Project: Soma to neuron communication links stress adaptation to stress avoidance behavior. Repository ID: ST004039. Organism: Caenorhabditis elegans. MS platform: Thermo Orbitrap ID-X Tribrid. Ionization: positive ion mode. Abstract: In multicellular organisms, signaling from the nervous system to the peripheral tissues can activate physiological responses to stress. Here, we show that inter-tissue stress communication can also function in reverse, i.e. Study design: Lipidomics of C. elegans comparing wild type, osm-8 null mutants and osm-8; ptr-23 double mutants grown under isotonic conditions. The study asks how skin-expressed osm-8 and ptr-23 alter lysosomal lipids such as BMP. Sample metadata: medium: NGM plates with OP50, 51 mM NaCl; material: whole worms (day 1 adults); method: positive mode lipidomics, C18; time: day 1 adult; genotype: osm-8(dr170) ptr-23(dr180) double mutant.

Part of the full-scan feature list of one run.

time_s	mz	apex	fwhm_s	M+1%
501	812.5196	1.9e5	8	58
501	492.2801	1.7e5	29	-
503	427.3779	1.4e5	21	-
504	818.5692	1.4e6	9	55
504	480.4772	4.9e5	8	35
504	830.5272	2.2e5	8	-
504	935.6581	1.6e5	14	-
506	726.5048	2.3e5	12	51
507	686.4750	5.3e5	8	45
507	411.4194	5.1e5	9	34
507	814.5953	3.2e5	9	66
507	831.5308	2.7e5	8	-
507	447.3465	2.3e5	9	-
507	917.6732	2.0e5	14	44
507	830.6499	1.8e5	11	-
507	934.5531	1.4e5	14	51
509	752.5218	1.0e6	14	45
509	868.5249	2.7e5	12	47
509	841.5585	2.5e5	11	103
509	1267.8337	1.4e5	8	-
509	947.6846	1.4e5	14	61
509	931.6889	1.3e5	11	-
510	830.6204	6.6e5	12	53
510	830.5021	2.5e5	11	54
510	780.5990	1.8e5	23	-
510	1485.0707	1.7e5	15	-
510	780.5059	1.7e5	38	-
510	850.2497	1.4e5	11	86
510	299.1851	1.4e5	84	-
512	760.5485	1.9e5	20	51
512	798.5270	1.4e5	6	-
513	1398.0184	8.4e5	8	106
513	362.2976	2.8e5	6	42
515	723.5879	9.0e5	8	46
515	1348.0029	4.9e5	8	105
515	1360.0032	3.9e5	8	72
515	1309.9876	3.6e5	8	83
515	1484.0683	2.0e5	12	-
515	514.4828	1.8e5	8	36
515	686.1819	1.4e5	9	59
515	902.5746	1.4e5	11	50
516	800.5910	5.2e5	9	55
518	914.5746	7.1e5	8	48
518	674.4749	3.1e5	11	47
518	728.5221	2.0e5	11	-
518	836.5791	1.8e5	9	51
520	858.4816	5.5e5	11	58
520	886.5128	3.9e5	9	76
520	776.5200	3.6e5	9	45
520	686.4752	2.4e5	8	-
520	812.5912	2.2e5	12	45
520	899.5090	2.2e5	9	63
520	434.2746	2.0e5	15	-
520	721.5850	1.9e5	9	59
520	352.2328	1.6e5	14	-
521	392.2642	2.0e5	14	-
521	437.3453	1.7e5	14	-
523	838.6066	7.7e5	29	50
523	712.4909	7.5e5	9	47
523	827.5544	6.1e5	6	-
523	788.5910	2.3e5	9	57
526	864.6212	8.5e5	11	64
526	462.1462	1.7e5	9	-
527	806.5187	3.2e5	11	-
527	806.5283	1.9e5	8	-
529	810.5513	2.5e5	6	97
529	1206.8259	2.4e5	9	-
529	792.4770	1.8e5	12	-
529	1207.3276	1.5e5	9	-
530	792.6013	1.0e6	9	50
530	792.5911	7.8e5	11	-
530	792.4900	3.2e5	11	57
530	1199.3165	1.5e5	9	167
532	804.0454	4.0e5	9	29
532	879.6584	2.9e5	11	56
532	893.6720	2.6e5	12	46
532	896.5385	1.6e5	17	52
532	1187.8175	1.4e5	5	-
533	1481.1049	1.4e5	6	115
536	852.5509	6.6e5	8	54
536	888.6219	5.4e5	8	51
536	762.5639	2.6e5	9	-
538	752.5195	8.3e5	9	38
538	724.4907	4.9e5	9	48
538	788.5906	4.3e5	9	49
538	840.5502	2.6e5	12	57
538	876.6224	1.4e5	15	76
539	364.2328	4.3e5	27	18
539	408.2590	3.2e5	26	-
539	334.2223	3.1e5	26	-
539	306.1910	2.6e5	26	-
539	392.2642	2.4e5	26	-
539	402.2484	2.3e5	32	-
539	432.2953	2.3e5	27	-
539	290.1961	1.8e5	29	-
539	422.2747	1.7e5	24	-
539	506.3321	1.5e5	27	-
541	436.3419	5.7e5	26	30
541	406.2433	4.0e5	27	-
541	390.2485	3.4e5	27	-
